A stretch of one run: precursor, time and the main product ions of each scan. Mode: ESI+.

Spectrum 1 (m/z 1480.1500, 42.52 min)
718.6238 ... 55 / 719.6396 ... 100 / 720.6293 ... 63 / 732.6990 ... 6
733.8240 ... 9 / 734.6525 ... 30 / 735.6489 ... 16 / 736.6322 ... 10
744.6606 ... 16 / 745.6508 ... 32 / 746.6679 ... 30 / 760.6237 ... 52
761.6373 ... 70 / 762.6565 ... 35 / 774.6721 ... 8 / 775.6434 ... 13
776.7065 ... 8 / 902.6549 ... 4 / 943.7173 ... 7 / 944.7063 ... 14
945.7998 ... 6 / 1421.1836 ... 14

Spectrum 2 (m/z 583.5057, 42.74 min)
201.1244 ... 5 / 203.1392 ... 8 / 261.2816 ... 5 / 267.2068 ... 8
269.2271 ... 20 / 271.2967 ... 5 / 277.2271 ... 7 / 279.2605 ... 100
285.2116 ... 13 / 287.2271 ... 5 / 425.4425 ... 5 / 491.4870 ... 16
509.5198 ... 9 / 527.4327 ... 16 / 547.6102 ... 7 / 565.5629 ... 32

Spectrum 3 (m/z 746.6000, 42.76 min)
184.0262 ... 100 / 185.0187 ... 18 / 186.0341 ... 7 / 386.2498 ... 6
605.5353 ... 14 / 623.5426 ... 6 / 703.4999 ... 78

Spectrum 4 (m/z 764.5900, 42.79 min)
184.0731 ... 100 / 185.0768 ... 42 / 186.0775 ... 42 / 187.0809 ... 10

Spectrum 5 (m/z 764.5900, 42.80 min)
184.0258 ... 100 / 185.0145 ... 49 / 186.0143 ... 49 / 186.9960 ... 12
705.5759 ... 6

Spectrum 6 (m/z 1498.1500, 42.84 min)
734.6386 ... 22 / 735.6484 ... 68 / 736.6266 ... 87 / 737.6326 ... 59
738.6512 ... 19 / 749.7161 ... 6 / 750.7131 ... 13 / 751.7150 ... 11
752.7297 ... 6 / 760.6229 ... 25 / 761.6310 ... 76 / 762.6508 ... 100
763.6439 ... 72 / 764.6156 ... 30 / 775.7174 ... 9 / 776.7522 ... 14
777.7841 ... 9 / 778.7577 ... 5 / 919.8271 ... 5 / 920.8606 ... 4
946.7664 ... 6 / 1439.2888 ... 12

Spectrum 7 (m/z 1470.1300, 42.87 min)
734.6089 ... 54 / 735.6144 ... 100 / 736.6324 ... 62 / 748.6981 ... 9
749.6140 ... 15 / 750.6143 ... 7 / 918.6815 ... 5 / 1411.1541 ... 8

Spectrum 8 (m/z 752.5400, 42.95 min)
361.2993 ... 14 / 362.2771 ... 24 / 363.2898 ... 16 / 364.2731 ... 60
365.2740 ... 77 / 366.2970 ... 42 / 387.2975 ... 22 / 388.3070 ... 37
389.3085 ... 29 / 390.2951 ... 67 / 391.2873 ... 100 / 392.2876 ... 59
611.5840 ... 15 / 734.6118 ... 55

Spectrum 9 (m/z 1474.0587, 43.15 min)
502.4546 ... 6 / 697.5037 ... 6 / 705.7086 ... 15 / 706.5588 ... 5
714.5735 ... 100 / 718.7644 ... 18 / 724.7582 ... 12 / 730.6191 ... 11
731.3530 ... 6 / 732.6663 ... 29 / 736.7799 ... 6 / 737.6525 ... 15
738.7762 ... 14 / 740.8234 ... 15 / 743.5746 ... 20 / 744.7042 ... 50
745.3618 ... 15 / 746.6812 ... 9 / 748.6016 ... 14 / 751.9662 ... 15
756.7339 ... 10 / 760.6626 ... 14 / 767.6578 ... 9 / 768.7407 ... 31
769.7571 ... 12 / 770.6765 ... 24 / 771.3356 ... 14 / 783.7285 ... 8
786.7498 ... 7 / 815.6549 ... 11 / 887.9207 ... 9 / 889.6583 ... 7
921.6155 ... 11 / 1415.1729 ... 11

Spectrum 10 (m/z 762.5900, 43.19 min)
184.0731 ... 100 / 185.0767 ... 25 / 186.0774 ... 10

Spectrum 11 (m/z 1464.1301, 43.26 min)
703.6748 ... 8 / 704.5938 ... 79 / 718.5962 ... 9 / 730.7380 ... 10
734.7332 ... 7 / 760.6472 ... 100 / 761.7118 ... 8 / 774.6693 ... 9
887.7415 ... 5 / 943.7452 ... 19 / 944.8562 ... 9 / 1405.2188 ... 6

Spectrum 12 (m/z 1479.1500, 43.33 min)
692.5937 ... 6 / 718.6169 ... 94 / 719.6161 ... 100 / 732.6307 ... 13
733.6836 ... 18 / 734.6089 ... 9 / 735.7151 ... 10 / 744.6212 ... 19
745.7375 ... 24 / 760.6360 ... 69 / 761.6508 ... 70 / 762.7257 ... 5
774.7985 ... 16 / 775.7804 ... 10 / 786.6283 ... 4 / 787.6846 ... 5
902.7916 ... 6 / 943.7770 ... 13 / 944.7812 ... 15 / 1420.2125 ... 11

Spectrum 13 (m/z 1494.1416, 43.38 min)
734.6388 ... 86 / 748.6212 ... 14 / 760.6500 ... 100 / 774.6455 ... 15
917.6879 ... 7 / 943.7131 ... 7 / 1435.2206 ... 7

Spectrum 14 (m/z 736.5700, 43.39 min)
184.0730 ... 100 / 185.0767 ... 25 / 186.0775 ... 10

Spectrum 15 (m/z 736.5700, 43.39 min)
184.0455 ... 100 / 185.0411 ... 33 / 186.0356 ... 12

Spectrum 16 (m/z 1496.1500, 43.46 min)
734.6315 ... 49 / 735.6364 ... 85 / 736.6394 ... 46 / 748.6243 ... 7
749.6219 ... 13 / 750.7064 ... 8 / 760.6528 ... 50 / 761.6345 ... 100
762.6198 ... 57 / 774.6082 ... 6 / 775.6582 ... 12 / 776.6414 ... 8
918.7615 ... 5 / 944.7703 ... 5 / 945.7781 ... 4 / 1437.2921 ... 11

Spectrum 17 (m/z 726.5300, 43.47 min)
337.2811 ... 9 / 361.2791 ... 17 / 362.2758 ... 32 / 363.2806 ... 23
364.2628 ... 73 / 365.2690 ... 100 / 366.2745 ... 57 / 390.2654 ... 44
546.5591 ... 4 / 585.5515 ... 71 / 708.5696 ... 40

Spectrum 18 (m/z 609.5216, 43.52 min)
199.1996 ... 5 / 267.1683 ... 4 / 269.1841 ... 8 / 279.2430 ... 100
281.1180 ... 5 / 285.2083 ... 5 / 287.2914 ... 4 / 293.2133 ... 4
305.2569 ... 16 / 311.2028 ... 9 / 355.0627 ... 38 / 535.5615 ... 8
553.4665 ... 11 / 591.5563 ... 31 / 592.5262 ... 5

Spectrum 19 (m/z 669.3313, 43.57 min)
277.2514 ... 10 / 295.2723 ... 95 / 340.0160 ... 31 / 652.2656 ... 100

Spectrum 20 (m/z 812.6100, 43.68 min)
184.0171 ... 100 / 185.0072 ... 14 / 627.5807 ... 30 / 752.5732 ... 6

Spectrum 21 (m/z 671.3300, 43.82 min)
277.3150 ... 6 / 295.3452 ... 51 / 296.2485 ... 18 / 297.3438 ... 26
340.0047 ... 8 / 342.0511 ... 14 / 653.5092 ... 9 / 654.3394 ... 100

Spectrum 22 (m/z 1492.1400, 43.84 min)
706.7139 ... 20 / 731.6580 ... 7 / 732.6155 ... 100 / 734.7094 ... 7
746.6803 ... 16 / 758.7412 ... 4 / 760.6183 ... 94 / 761.7354 ... 9
774.6865 ... 20 / 786.6508 ... 21 / 915.7040 ... 6 / 943.7336 ... 11
1433.2273 ... 9

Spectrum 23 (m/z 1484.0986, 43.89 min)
308.1709 ... 4 / 476.3127 ... 11 / 479.3810 ... 10 / 716.7804 ... 9
718.7860 ... 12 / 720.4848 ... 6 / 721.7186 ... 9 / 723.7277 ... 12
734.8625 ... 10 / 735.6690 ... 100 / 736.6505 ... 30 / 742.7060 ... 8
748.5740 ... 50 / 749.6892 ... 55 / 750.8306 ... 19 / 763.0300 ... 7
766.8546 ... 17 / 768.6573 ... 23 / 791.1544 ... 11 / 794.5620 ... 18
884.5337 ... 7 / 918.8170 ... 5 / 932.9178 ... 9 / 1128.0638 ... 5
1425.0435 ... 7

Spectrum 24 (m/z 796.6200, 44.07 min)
184.0300 ... 100 / 184.9873 ... 13 / 655.6180 ... 16

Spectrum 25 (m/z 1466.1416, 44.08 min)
705.8054 ... 8 / 706.6162 ... 100 / 720.6411 ... 9 / 732.6934 ... 18
734.6165 ... 16 / 760.6348 ... 83 / 761.7034 ... 10 / 774.6122 ... 15
943.6500 ... 12 / 944.7335 ... 5 / 1407.1836 ... 10

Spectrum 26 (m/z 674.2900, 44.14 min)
311.2072 ... 25 / 336.3118 ... 5 / 364.2480 ... 100 / 656.6494 ... 20
657.4636 ... 8

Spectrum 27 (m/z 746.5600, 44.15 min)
184.0227 ... 100 / 185.0398 ... 6 / 577.5745 ... 7 / 605.5632 ... 26
703.4983 ... 36

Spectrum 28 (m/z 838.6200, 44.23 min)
184.0271 ... 100 / 185.0217 ... 20 / 186.0051 ... 4 / 653.5976 ... 13

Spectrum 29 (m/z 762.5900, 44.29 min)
184.0624 ... 100 / 185.0385 ... 26 / 186.0469 ... 10

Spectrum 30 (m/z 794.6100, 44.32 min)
184.0342 ... 63 / 651.6235 ... 4 / 652.6146 ... 15 / 653.5913 ... 100

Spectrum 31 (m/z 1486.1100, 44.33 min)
690.6841 ... 8 / 691.5030 ... 6 / 692.7106 ... 35 / 703.9797 ... 11
706.7721 ... 12 / 716.7150 ... 54 / 718.6991 ... 86 / 720.7223 ... 20
732.7407 ... 34 / 733.9713 ... 9 / 742.7171 ... 11 / 744.7355 ... 9
751.7391 ... 20 / 752.7216 ... 21 / 756.8018 ... 9 / 766.8694 ... 6
768.6613 ... 100 / 769.5546 ... 7 / 770.8059 ... 60 / 772.1044 ... 13
777.6140 ... 13 / 780.7255 ... 73 / 782.4033 ... 51 / 783.6456 ... 22
785.0045 ... 10 / 794.8020 ... 82 / 795.7368 ... 25 / 796.7119 ... 16
807.4873 ... 9 / 811.0312 ... 12 / 874.0483 ... 8 / 875.4965 ... 12
901.8442 ... 16 / 963.8627 ... 13 / 977.0303 ... 8 / 1427.3944 ... 9

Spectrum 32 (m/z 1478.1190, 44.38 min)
692.7461 ... 6 / 717.6990 ... 5 / 718.6572 ... 100 / 719.4994 ... 5
732.7440 ... 12 / 734.6141 ... 6 / 744.7125 ... 8 / 760.6530 ... 70
774.7751 ... 16 / 786.8113 ... 8 / 943.8424 ... 8 / 1419.2090 ... 10

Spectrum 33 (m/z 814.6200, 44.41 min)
184.0730 ... 100 / 185.0767 ... 22 / 186.0774 ... 9 / 673.5148 ... 11

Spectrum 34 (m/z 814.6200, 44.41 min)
184.0450 ... 100 / 185.0294 ... 22 / 186.0197 ... 8 / 629.6973 ... 5
673.5693 ... 40 / 755.5633 ... 5 / 771.5619 ... 50

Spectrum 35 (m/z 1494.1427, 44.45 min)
732.5812 ... 7 / 733.6420 ... 8 / 734.6416 ... 90 / 748.6124 ... 10
760.6567 ... 100 / 761.6821 ... 9 / 762.7112 ... 5 / 774.6439 ... 14
943.6913 ... 5 / 1435.2488 ... 7

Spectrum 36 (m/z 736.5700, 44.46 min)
184.0729 ... 100 / 185.0766 ... 26 / 186.0775 ... 11

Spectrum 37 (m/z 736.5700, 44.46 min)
184.0231 ... 100 / 185.0184 ... 33 / 186.0269 ... 13

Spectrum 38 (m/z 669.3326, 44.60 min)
295.2574 ... 100 / 339.9964 ... 35 / 651.5935 ... 11 / 652.3397 ... 82

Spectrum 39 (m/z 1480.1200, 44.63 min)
692.7023 ... 10 / 693.6753 ... 4 / 706.7540 ... 24 / 716.8621 ... 5
718.6084 ... 64 / 719.6439 ... 96 / 720.7129 ... 100 / 732.6444 ... 39
733.6432 ... 11 / 734.6771 ... 26 / 745.7806 ... 6 / 746.7518 ... 25
748.0415 ... 7 / 748.7778 ... 21 / 749.6837 ... 5 / 759.6571 ... 6
760.7090 ... 96 / 761.6933 ... 53 / 762.6842 ... 53 / 774.5929 ... 31
775.6874 ... 10 / 776.7534 ... 8 / 786.7931 ... 10 / 787.7906 ... 13
931.7902 ... 6 / 944.7104 ... 8 / 945.8373 ... 8 / 1421.1986 ... 22

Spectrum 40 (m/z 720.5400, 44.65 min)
184.0269 ... 20 / 577.5726 ... 9 / 578.6080 ... 13 / 579.5646 ... 100

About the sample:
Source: Homo sapiens
Mass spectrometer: LTQ Orbitrap Velos
Preparation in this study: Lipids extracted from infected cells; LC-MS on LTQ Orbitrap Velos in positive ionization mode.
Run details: strain: 2B4; time: 48 h post-infection; dose: MOI 5; method: lipidomics, positive ionization, LTQ Orbitrap Velos; treatment: icSARS-CoV delta ORF6 mutant infection; material: cells
Study: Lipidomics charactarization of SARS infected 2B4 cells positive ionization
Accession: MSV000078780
